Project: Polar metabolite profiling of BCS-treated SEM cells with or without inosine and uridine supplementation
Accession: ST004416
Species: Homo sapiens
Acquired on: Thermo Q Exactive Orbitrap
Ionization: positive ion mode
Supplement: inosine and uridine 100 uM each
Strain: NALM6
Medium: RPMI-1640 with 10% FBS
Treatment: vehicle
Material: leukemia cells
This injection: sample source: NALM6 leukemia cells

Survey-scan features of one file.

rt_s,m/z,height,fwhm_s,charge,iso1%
219,232.081,3.0e5,20,-,-
219,155.045,2.3e5,40,-,-
219,276.071,1.4e5,20,-,-
219,461.359,1.3e5,7,-,-
219,90.218,1.1e5,11,-,-
219,720.551,1.1e5,13,-,-
220,87.623,1.8e5,10,-,-
220,336.023,1.8e5,36,-,-
220,160.097,1.6e5,23,-,-
220,196.126,1.3e5,8,-,-
220,537.192,1.2e5,24,-,-
220,604.058,1.1e5,25,-,-
222,845.438,2.0e5,70,-,-
222,141.066,1.7e5,45,-,-
222,708.487,1.3e5,11,-,-
222,371.314,1.1e5,13,-,-
222,807.571,1.0e5,10,-,-
223,414.059,1.7e5,15,-,-
223,717.436,1.2e5,7,-,-
223,90.547,1.1e5,20,-,-
223,627.533,1.1e5,11,-,-
225,150.112,7.9e5,24,-,-
225,281.099,4.1e5,17,-,-
225,90.108,3.1e5,10,-,-
225,159.113,1.7e5,31,-,-
225,852.043,1.6e5,24,-,-
225,436.933,1.4e5,8,-,-
225,816.644,1.1e5,25,-,-
226,162.076,6.3e5,25,-,-
226,572.085,2.3e5,25,-,-
226,350.985,2.2e5,68,-,-
226,159.076,1.6e5,23,-,-
226,786.519,1.4e5,16,-,-
226,72.050,1.3e5,15,-,-
226,314.181,1.2e5,37,-,-
226,254.108,1.0e5,6,-,-
226,808.519,1.0e5,10,-,-
226,186.222,1.0e5,14,-,-
227,210.134,6.8e5,21,-,-
227,137.059,3.4e5,17,-,-
